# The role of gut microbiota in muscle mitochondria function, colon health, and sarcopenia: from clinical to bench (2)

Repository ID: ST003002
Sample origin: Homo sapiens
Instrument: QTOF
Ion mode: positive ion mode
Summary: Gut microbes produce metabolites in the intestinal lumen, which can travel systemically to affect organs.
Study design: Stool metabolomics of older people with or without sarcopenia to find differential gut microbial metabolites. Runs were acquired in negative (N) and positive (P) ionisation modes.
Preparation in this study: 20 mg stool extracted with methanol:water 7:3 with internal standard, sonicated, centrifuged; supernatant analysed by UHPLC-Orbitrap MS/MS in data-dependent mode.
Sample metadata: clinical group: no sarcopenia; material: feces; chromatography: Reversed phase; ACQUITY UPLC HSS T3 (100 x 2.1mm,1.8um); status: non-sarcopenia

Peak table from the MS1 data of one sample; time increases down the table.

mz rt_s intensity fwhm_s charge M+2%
158.963 7 3.5e2 4 - -
130.159 9 3.7e2 19 - -
925.012 12 3.1e2 5 - -
158.963 13 2.8e2 4 - -
130.159 31 3.3e2 11 - -
158.963 35 3.8e2 17 - -
959.960 35 3.1e2 2 - -
502.967 41 1.0e3 2 - -
584.968 41 8.8e2 2 - -
327.904 41 7.6e2 2 - -
285.893 41 6.2e2 2 - -
436.941 41 6.0e2 2 - -
264.975 41 5.9e2 2 - -
455.999 41 4.5e2 2 - -
426.984 41 4.4e2 2 - -
518.942 42 8.9e2 3 - -
284.972 42 8.7e2 3 - -
139.915 42 7.2e2 3 - -
698.921 42 5.9e2 2 - -
534.917 42 4.9e2 6 - -
202.969 42 4.4e2 2 - -
549.104 42 4.0e2 2 - -
346.978 42 3.3e2 2 - -
524.960 42 7.6e2 2 - -
638.911 42 5.5e2 2 - -
207.050 42 5.1e2 3 - -
398.922 42 4.8e2 2 - -
632.895 42 4.7e2 2 - -
542.932 42 4.2e2 2 - -
545.016 42 3.8e2 2 - -
282.947 42 2.7e2 2 - -
463.013 43 1.1e3 3 - -
138.939 43 1.0e3 3 - -
234.917 43 8.9e2 3 - -
365.037 43 7.9e2 3 - -
447.038 43 7.0e2 3 - -
460.929 43 6.9e2 3 - -
332.894 43 6.2e2 2 - -
572.884 43 5.8e2 2 - -
558.906 43 5.1e2 2 - -
380.924 43 4.9e2 2 - -
394.904 43 4.9e2 6 - -
476.904 43 4.6e2 2 - -
223.025 43 9.9e2 3 - -
296.066 44 1.0e3 2 - -
112.896 45 1.1e3 2 - -
114.893 45 5.7e2 3 - -
381.079 46 4.6e2 2 - -
87.100 46 3.2e2 4 - -
186.053 46 4.7e2 4 - -
325.200 47 9.1e2 3 - -
316.919 47 7.0e2 2 - -
218.943 47 4.8e2 2 - -
125.000 48 5.7e2 3 - -
193.998 48 1.0e3 2 - -
152.022 48 9.2e2 2 - -
107.126 48 5.6e2 2 - -
79.042 49 7.9e2 3 - -
200.069 49 7.6e2 4 - -
116.107 49 7.2e2 3 - -
260.053 49 8.6e2 2 - -
168.100 49 8.5e2 3 - -
240.122 49 7.5e2 2 - -
213.123 49 7.0e2 4 - -
236.148 49 6.5e2 3 - -
78.035 49 6.0e2 3 - -
210.112 49 5.3e2 2 - -
153.103 49 5.3e2 3 - -
183.113 49 4.1e2 2 - -
107.073 50 9.5e2 3 - -
123.092 50 8.7e2 3 - -
162.112 50 7.9e2 2 - -
140.070 50 5.6e2 2 - -
56.050 50 5.1e2 2 - -
70.066 50 5.1e2 2 - -
80.050 50 4.0e2 2 - -
137.107 50 1.0e3 2 - -
246.181 50 9.6e2 3 - -
83.050 50 8.0e2 2 - -
256.082 50 6.3e2 2 - -
149.107 50 5.7e2 3 - -
276.118 50 4.5e2 2 - -
117.055 50 3.0e2 2 - -
229.154 51 9.9e2 2 - -
206.118 51 9.8e2 3 - -
241.155 51 9.7e2 3 - -
180.102 51 8.2e2 2 - -
203.140 51 7.9e2 3 - -
227.138 51 6.4e2 3 - -
187.180 51 6.1e2 2 - -
85.029 51 3.5e2 2 - -
117.022 53 8.5e2 5 - -
307.014 53 6.1e2 4 - -
147.985 53 6.2e2 5 - -
73.975 53 6.2e2 6 - -
130.513 53 4.6e2 5 - -
226.011 53 4.4e2 2 - -
227.008 53 3.9e2 4 - -
404.993 53 3.1e2 2 - -
259.997 53 2.7e2 3 - -
418.977 53 2.5e2 2 - -
476.989 54 1.1e3 2 - -
338.967 54 1.1e3 4 - -
226.132 54 9.6e2 2 - -
461.012 54 9.5e2 3 - -
539.025 54 8.8e2 3 - -
89.108 54 7.8e2 5 - -
274.966 54 7.3e2 5 - -
555.003 54 6.7e2 2 - -
317.040 54 6.5e2 5 - -
242.985 54 5.9e2 2 - -
432.954 54 3.7e2 2 - -
91.505 54 3.2e2 4 - -
119.001 54 3.0e2 3 - -
117.102 54 1.0e3 4 - -
102.970 54 6.9e2 7 - -
69.070 54 5.9e2 2 - -
200.176 54 3.4e2 2 - -
191.154 55 9.5e2 4 - -
51.477 55 8.1e2 10 - -
278.954 55 5.0e2 4 - -
262.981 55 4.5e2 5 - -
91.481 55 4.5e2 7 - -
196.957 55 3.4e2 5 - -
122.002 55 9.2e2 6 - -
138.000 55 7.9e2 13 - -
137.503 55 5.3e2 12 - -
84.959 55 3.5e2 4 - -
75.480 55 3.3e2 5 - -
75.982 56 4.4e2 4 - -
214.981 56 4.1e2 6 - -
62.991 56 3.7e2 11 - -
131.010 56 3.5e2 4 - -
241.999 56 1.1e3 5 - -
351.976 56 7.8e2 9 - -
98.497 56 7.0e2 10 - -
78.035 56 6.7e2 4 - -
146.990 56 6.1e2 6 - -
152.022 56 6.1e2 2 - -
236.175 56 5.7e2 3 - -
292.995 56 3.1e2 2 - -
93.057 57 5.3e2 2 - -
50.973 57 2.8e2 6 - -
234.047 57 1.0e3 3 - -
218.069 57 9.9e2 3 - -
301.259 57 8.6e2 2 - -
213.124 57 8.5e2 4 - -
87.044 57 7.5e2 5 - -
187.108 57 5.7e2 2 - -
168.101 57 5.2e2 6 - -
206.165 58 9.5e2 2 - -
212.128 58 6.3e2 2 - -
82.065 58 6.1e2 4 - -
194.962 58 6.0e2 12 - -
229.129 58 5.0e2 4 - -
116.107 58 4.7e2 3 - -
144.102 58 3.3e2 5 - -
56.050 58 1.1e3 4 - -
230.959 58 4.4e2 7 - -
124.039 58 4.0e2 6 - -
150.077 59 9.0e2 2 - -
135.092 59 7.9e2 5 - -
130.086 59 6.9e2 10 - -
201.159 59 5.0e2 2 - -
434.224 59 4.3e2 2 - -
105.982 59 1.1e3 8 - -
61.011 59 9.7e2 11 - -
153.102 59 8.4e2 4 - -
367.953 59 4.0e2 10 - -
78.014 59 3.8e2 5 - -
223.022 59 3.6e2 3 - -
259.139 59 3.0e2 3 - -
154.097 60 1.0e3 3 - -
80.050 60 5.8e2 7 - -
270.975 60 5.6e2 9 - -
148.971 60 3.5e2 4 - -
122.071 60 3.1e2 2 - -
329.988 60 1.0e3 7 - -
150.951 60 5.4e2 8 - -
249.979 60 4.2e2 7 - -
117.055 61 6.3e2 3 - -
171.113 61 5.4e2 5 - -
197.129 61 3.8e2 3 - -
62.019 61 3.7e2 6 - -
176.129 61 3.3e2 5 - -
253.972 61 3.1e2 5 - -
104.992 61 2.5e2 4 - -
154.087 62 1.1e3 4 - -
111.092 62 5.8e2 2 - -
186.087 62 3.6e2 4 - -
216.170 62 1.1e3 3 - -
167.117 62 1.0e3 3 - -
65.994 62 7.3e2 10 - -
92.050 63 4.9e2 6 - -
99.092 63 4.5e2 3 - -
491.245 64 8.3e2 3 - -
244.100 64 6.6e2 2 - -
191.118 64 4.9e2 2 - -
230.959 64 2.9e2 3 - -
211.144 64 2.5e2 2 - -
